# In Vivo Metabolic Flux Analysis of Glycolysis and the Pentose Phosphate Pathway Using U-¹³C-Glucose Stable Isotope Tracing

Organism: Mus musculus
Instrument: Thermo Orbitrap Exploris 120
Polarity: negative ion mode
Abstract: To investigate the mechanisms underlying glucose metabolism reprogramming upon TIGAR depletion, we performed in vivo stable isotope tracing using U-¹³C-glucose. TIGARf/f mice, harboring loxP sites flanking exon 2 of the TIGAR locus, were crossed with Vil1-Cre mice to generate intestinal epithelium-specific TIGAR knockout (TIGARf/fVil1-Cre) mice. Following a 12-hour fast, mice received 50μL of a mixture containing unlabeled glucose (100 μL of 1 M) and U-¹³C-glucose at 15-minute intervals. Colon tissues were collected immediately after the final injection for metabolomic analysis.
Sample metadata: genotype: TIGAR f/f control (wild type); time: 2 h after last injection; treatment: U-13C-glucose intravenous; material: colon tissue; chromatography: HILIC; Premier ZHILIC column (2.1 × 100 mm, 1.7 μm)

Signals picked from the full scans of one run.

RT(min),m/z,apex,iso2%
4.26,870.0009,2.7e5,-
4.26,577.0650,2.6e5,-
4.26,705.9951,2.6e5,-
4.26,780.0085,2.5e5,-
4.26,952.0034,2.5e5,-
4.26,780.0306,2.5e5,-
4.26,239.0142,1.2e6,-
4.26,403.0203,8.4e5,-
4.26,698.0077,4.5e5,-
4.26,168.9894,4.3e5,-
4.26,284.9724,2.5e5,-
4.27,249.0527,1.2e6,-
4.27,616.0050,3.0e5,-
4.27,204.1240,3.0e5,-
4.28,171.0275,5.2e5,-
4.28,230.0646,2.7e5,-
4.28,341.1089,1.4e6,-
4.28,441.2031,4.2e5,-
4.28,204.1241,3.4e5,-
4.29,89.0244,2.4e6,-
4.29,208.1190,1.4e6,-
4.29,119.0170,7.0e5,-
4.29,221.0307,4.0e5,-
4.29,85.0043,3.5e5,-
4.29,423.1120,3.4e5,-
4.29,241.0929,2.0e6,-
4.29,124.0074,1.6e6,-
4.29,378.1042,3.9e5,-
4.30,174.0408,6.0e5,-
4.30,88.0404,5.8e5,-
4.30,159.9392,4.3e5,-
4.30,134.0472,4.0e5,-
4.30,265.1479,3.6e5,-
4.30,396.2180,3.1e5,-
4.30,165.0404,2.6e5,-
4.31,114.9493,5.2e5,-
4.33,118.9269,4.1e5,-
4.33,129.0194,5.5e5,-
4.33,75.0088,3.6e5,-
4.34,174.0408,4.4e5,-
4.34,235.9789,2.9e5,-
4.35,236.9769,5.0e5,-
4.35,192.9114,4.3e5,-
4.35,88.0404,4.2e5,-
4.35,142.9986,4.2e5,-
4.36,114.9493,5.8e5,-
4.36,159.9392,5.3e5,-
4.36,236.9528,1.3e6,4
4.36,74.0247,5.2e5,-
4.36,218.9422,2.5e5,-
4.37,156.9446,2.5e5,-
4.37,259.0129,1.2e6,6
4.37,118.9269,6.7e5,-
4.37,160.9355,6.5e5,-
4.37,142.9986,5.1e5,-
4.37,134.0472,3.7e5,-
4.37,304.9791,3.5e5,-
4.37,172.9579,3.2e5,-
4.38,112.0517,1.5e6,-
4.38,272.8832,5.9e5,-
4.38,154.9474,5.1e5,-
4.38,176.8953,4.4e5,-
4.38,192.9114,5.4e5,-
4.39,117.9287,2.5e6,-
4.39,195.9058,1.7e6,-
4.39,217.0030,5.4e5,-
4.40,321.0828,1.4e6,4
4.40,114.9341,1.1e6,-
4.40,114.9493,6.8e5,-
4.40,159.9392,6.7e5,-
4.40,176.8953,5.5e5,-
4.42,191.9838,7.5e5,-
4.42,115.0037,4.9e5,-
4.42,240.8707,3.1e5,-
4.42,238.9688,2.8e5,-
4.42,160.9361,5.9e5,-
4.42,114.9493,6.8e5,-
4.42,99.9258,6.4e5,-
4.42,134.8947,6.2e5,-
4.43,176.0281,3.3e5,-
4.43,199.9419,2.5e5,-
4.43,118.9269,4.7e5,-
4.43,273.9423,4.2e5,-
4.44,142.9986,8.4e5,-
4.44,255.9317,4.7e5,-
4.44,71.0138,7.0e5,-
4.44,124.0074,5.2e5,-
4.45,236.9712,1.9e6,-
4.45,75.0087,5.3e5,-
4.45,174.0170,5.0e5,-
4.45,165.0404,5.6e5,-
4.45,85.0295,2.6e5,-
4.46,179.0561,2.3e6,2
4.46,195.0510,7.1e5,-
4.46,228.0642,4.7e5,-
4.47,275.0409,1.7e6,-
4.47,181.0449,6.2e5,-
4.47,112.0517,1.5e6,-
4.47,239.0772,4.3e5,-
4.47,174.0170,1.4e6,-
4.47,195.0510,1.4e6,-
4.47,112.9880,4.2e5,-
4.47,208.9740,2.8e5,-
4.48,173.0092,1.8e6,-
4.48,89.0244,1.7e6,-
4.48,290.9450,1.5e6,-
4.48,99.0088,7.8e5,-
4.48,226.9964,5.8e5,-
4.48,250.9845,5.3e5,-
4.48,156.0279,4.6e5,-
4.48,189.9656,4.2e5,-
4.48,265.9954,4.1e5,-
4.48,208.9858,3.9e5,-
4.48,111.0088,2.8e5,-
4.48,187.0976,2.8e5,-
4.48,620.3098,3.1e5,-
4.48,190.9635,2.8e5,-
4.49,142.9986,2.3e6,-
4.49,177.0289,2.2e6,-
4.49,88.0404,5.1e5,-
4.49,204.9764,3.2e5,-
4.49,306.9744,3.8e5,-
4.49,180.0413,3.1e5,-
4.49,305.9766,2.9e5,-
4.50,238.9289,6.0e5,-
4.50,395.0207,3.6e5,-
4.50,275.9496,5.8e5,-
4.50,730.1788,3.1e5,-
4.50,194.9390,2.6e5,-
4.51,201.0710,9.9e5,-
4.51,72.9931,8.3e5,-
4.51,179.0383,8.2e5,-
4.51,83.0138,4.3e5,-
4.51,510.1828,3.2e5,-
4.51,254.9450,3.1e5,-
4.51,103.0037,2.7e5,-
4.51,85.0295,2.3e6,-
4.51,101.0244,1.7e6,-
4.51,127.0037,1.3e6,-
4.51,73.0295,1.1e6,-
4.51,119.0171,9.4e5,-
4.51,129.0193,9.3e5,-
4.51,257.9393,5.7e5,-
4.51,351.0569,5.7e5,-
4.51,180.0415,5.5e5,-
4.51,168.9893,5.4e5,-
4.51,131.0350,4.7e5,-
4.51,191.0197,4.7e5,-
4.51,272.9556,4.0e5,-
4.51,443.0571,3.6e5,-
4.51,142.9442,3.4e5,-
4.51,421.0752,3.4e5,-
4.51,407.9744,3.4e5,-
4.51,234.9915,3.3e5,-
4.51,769.0674,3.3e5,-
4.51,605.9884,2.9e5,-
4.51,113.0245,2.2e6,-
4.51,203.0866,1.9e6,-
4.51,147.0685,1.0e6,-
4.51,571.0529,7.8e5,-
4.51,389.0127,7.0e5,-
4.51,88.0121,5.5e5,-
4.52,343.0759,7.7e5,19
4.52,378.0113,4.2e5,-
4.52,197.0577,3.6e5,-
4.52,256.2363,2.8e5,-
4.52,248.0532,2.8e5,-
4.52,587.0267,2.6e5,-
4.52,359.0427,1.7e6,-
4.52,112.0517,1.5e6,-
4.52,195.0510,1.2e6,-
4.52,377.0135,4.2e5,-
4.53,133.0143,6.7e5,-
4.53,358.0463,6.2e5,-
4.53,243.9761,8.1e5,-
4.53,128.0547,6.7e5,-
4.53,148.0719,5.5e5,-
4.53,129.0580,3.7e5,-
4.53,134.0472,3.5e5,-
4.54,135.0299,7.6e5,-
4.54,257.0780,4.9e5,-
4.54,109.0407,4.3e5,-
4.54,245.9716,2.9e5,-
4.55,173.0092,2.2e6,-
4.55,147.0686,1.6e6,-
4.55,128.0353,8.1e5,-
4.55,319.0783,2.7e5,-
4.55,329.0870,2.7e5,-
4.55,347.0506,2.6e5,-
4.55,290.9450,1.8e6,-
4.55,314.1163,1.5e6,-
4.55,275.0409,1.3e6,-
4.55,315.1198,1.1e6,-
4.55,244.9740,6.6e5,-
4.55,316.1230,5.7e5,16
4.55,348.0484,5.5e5,-
4.55,226.9965,4.0e5,35
4.55,494.1169,3.4e5,-
4.55,112.9880,3.2e5,-
4.55,261.0027,2.5e5,35
4.56,100.9336,5.0e5,-
4.56,99.0088,4.6e5,-
4.56,262.0006,4.0e5,-
4.56,255.9317,1.2e6,-
4.56,273.9423,1.2e6,3
4.56,99.9258,5.2e5,-
4.56,230.0394,2.9e5,-
4.57,227.0649,9.3e5,12
4.57,115.9207,2.8e5,-
4.57,160.9355,2.6e5,-
4.58,141.0169,2.5e6,-
4.58,195.9058,4.6e5,-
4.58,240.8708,2.6e5,-
4.59,134.8947,1.3e6,-
4.59,117.9287,1.1e6,-
4.59,136.8917,4.2e5,-
4.59,118.9269,2.9e5,-
4.59,114.9341,5.4e5,-
4.59,159.9392,5.2e5,-
4.60,236.9713,1.6e6,-
4.60,361.0907,9.6e5,31
4.60,114.9493,6.0e5,-
4.60,165.0404,1.2e6,-
4.60,784.1499,8.5e5,11
4.60,471.1832,5.6e5,28
4.61,325.1140,2.3e6,11
4.61,89.0244,1.8e6,-
4.61,198.0611,4.9e5,-
4.61,321.0828,4.5e5,-
4.61,328.1242,3.3e5,-
4.61,134.0472,3.6e5,-
4.62,171.0064,8.9e5,-
4.62,129.0193,6.9e5,-
4.62,433.0551,4.9e5,-
4.62,196.0544,4.4e5,-
4.62,197.0577,3.8e5,-
4.62,141.0169,2.3e6,-
4.62,195.0510,1.6e6,-
4.62,402.1646,1.3e6,14
4.62,87.0087,7.1e5,-
4.62,131.0462,5.4e5,-
4.62,118.0510,4.5e5,-
4.62,175.0724,2.7e5,-
4.63,168.0431,8.8e5,-
4.63,398.1197,6.5e5,-
4.63,277.1405,5.9e5,-
4.63,655.2229,5.9e5,-
4.63,770.3011,5.1e5,-
4.63,441.2031,4.0e5,-
4.63,92.0345,3.6e5,-
4.63,128.0353,3.2e5,-
4.63,171.0064,9.9e5,-
4.63,203.0866,6.0e5,-
4.63,630.1369,4.2e5,-
4.63,331.1276,2.5e5,-
4.64,135.0299,1.9e6,-
4.64,259.0129,1.8e6,-
4.64,428.1091,7.6e5,-
4.64,257.0431,6.9e5,-
4.64,492.0786,5.9e5,-
4.64,287.9943,5.3e5,-
4.64,374.0313,4.5e5,-
4.64,78.9582,3.2e5,-
4.64,346.1270,2.8e5,-
4.64,245.1143,2.6e5,-
4.64,256.0954,2.6e5,-
4.64,131.0462,2.2e6,-
4.64,195.0510,1.8e6,-
4.64,152.9958,9.8e5,-
4.64,87.0087,9.3e5,-
4.64,104.0353,8.9e5,-
4.64,78.9590,8.0e5,-
4.64,243.0770,5.2e5,-
4.64,147.0686,3.6e5,-
4.64,832.3013,3.4e5,-
4.64,887.2399,3.1e5,-
4.64,199.0644,3.0e5,-
4.64,319.0912,2.9e5,-
4.64,279.2330,2.8e5,-
4.64,375.1537,2.6e5,-
4.64,1027.4033,2.5e5,-
4.65,168.0431,1.1e6,-
4.65,74.0247,1.0e6,-
4.65,245.0901,6.9e5,-
4.65,299.1015,4.9e5,-
4.65,113.0357,9.2e5,-
4.65,75.0088,6.4e5,-
4.65,198.0611,4.7e5,-
4.65,114.0197,4.6e5,-
4.65,133.0143,4.3e5,-
4.65,145.0619,1.7e6,-
4.65,147.0299,1.5e6,-
4.65,388.1490,1.0e6,-
4.65,305.1355,7.4e5,-
4.65,912.3254,5.4e5,-
4.65,228.0642,5.2e5,-
4.65,359.0185,2.9e5,-
4.66,307.0671,1.2e6,-
4.66,129.0194,9.0e5,-
4.66,133.0143,4.7e5,-
4.66,272.0864,3.6e5,-
4.66,102.0561,2.6e5,-
4.67,74.0247,1.9e6,3
4.67,258.0707,9.4e5,-
4.67,187.1088,5.5e5,-
4.68,231.0599,2.6e6,3
4.68,105.0387,4.4e5,-
4.68,265.9955,4.3e5,-
4.68,186.0383,3.2e5,-
4.69,446.1515,2.9e5,-
4.70,114.9493,5.9e5,-
4.70,196.9295,2.5e5,-
4.70,100.9336,3.4e5,-
4.70,134.8947,1.8e6,-
4.70,201.0255,7.6e5,-
4.70,220.9740,3.3e5,-
4.70,115.9207,2.6e5,-
4.71,136.8917,6.4e5,-
4.71,240.8708,3.2e5,-
4.72,195.9058,7.4e5,-
4.72,191.0197,6.7e5,-
4.72,161.0455,6.6e5,-
4.72,90.0188,3.3e5,-
4.72,192.9114,2.6e5,-
4.72,236.9529,2.5e5,-
4.72,129.0194,1.8e6,-
4.72,176.8953,2.5e5,-
4.73,114.9493,6.7e5,-
4.73,159.9393,5.8e5,-
4.73,170.0458,6.8e5,-
4.73,89.0153,3.4e5,-
4.74,377.0856,9.0e5,28
4.74,172.0525,8.2e5,-
4.74,341.0295,2.7e5,-
4.74,74.0247,1.7e6,-
4.74,85.0295,2.5e6,-
4.74,111.0088,2.2e6,-
4.74,177.0405,1.7e6,-
4.74,135.0299,1.5e6,-
4.74,196.0544,3.0e5,-
4.74,408.1623,2.5e5,-
4.75,173.0558,9.0e5,-
4.75,221.0859,6.2e5,-
4.75,121.0417,2.7e5,-
4.75,317.1289,2.1e6,-
4.75,172.0526,2.1e6,-
4.75,483.9996,1.9e6,-
4.75,114.9341,1.9e6,-
4.75,484.9980,1.6e6,-
4.75,220.0827,1.5e6,-
4.75,481.0005,1.5e6,-
4.75,96.9696,1.4e6,-
4.75,489.0012,1.2e6,-
4.75,485.9998,1.2e6,-
4.75,293.0982,1.2e6,-
4.75,171.0492,1.1e6,-
4.75,98.0611,1.0e6,-
4.75,120.0383,8.8e5,-
4.75,292.0949,8.7e5,-
4.75,78.9590,6.8e5,-
4.75,296.1084,6.8e5,-
4.75,173.0932,6.0e5,-
4.75,123.0484,6.0e5,-
4.75,295.1049,5.7e5,-
4.75,223.0927,5.7e5,-
4.75,232.0939,5.3e5,-
4.75,293.1797,5.2e5,-
4.75,222.0894,4.8e5,-
4.75,411.9357,4.3e5,-
4.75,287.9942,4.3e5,-
4.75,175.0626,4.1e5,-
4.75,166.9751,3.9e5,-
4.75,199.0013,3.8e5,-
4.75,122.0451,3.8e5,-
4.75,174.0593,3.6e5,-
4.75,321.9467,3.5e5,-
4.75,146.0652,3.4e5,-
4.75,296.9925,3.0e5,-
4.76,242.9602,1.8e6,-
4.76,131.0462,1.7e6,-
4.76,291.0916,1.4e6,-
4.76,118.9269,1.2e6,-
4.76,178.0720,1.1e6,-
4.76,73.0295,1.1e6,-
4.76,276.9869,1.1e6,-
4.76,294.1016,7.6e5,-
4.76,113.0357,7.0e5,-
4.76,324.9462,6.5e5,-
4.76,327.0869,5.6e5,-
4.76,366.1088,5.0e5,-
4.76,284.0987,4.4e5,-
4.76,280.9797,4.2e5,-
4.76,105.0193,3.5e5,-
4.76,160.0615,3.2e5,-
4.76,146.0823,3.1e5,-
4.76,226.1029,3.0e5,-
4.76,128.0353,3.0e5,-
4.76,320.9461,2.9e5,-
4.76,405.2680,2.7e5,-
4.76,134.0361,2.6e5,-
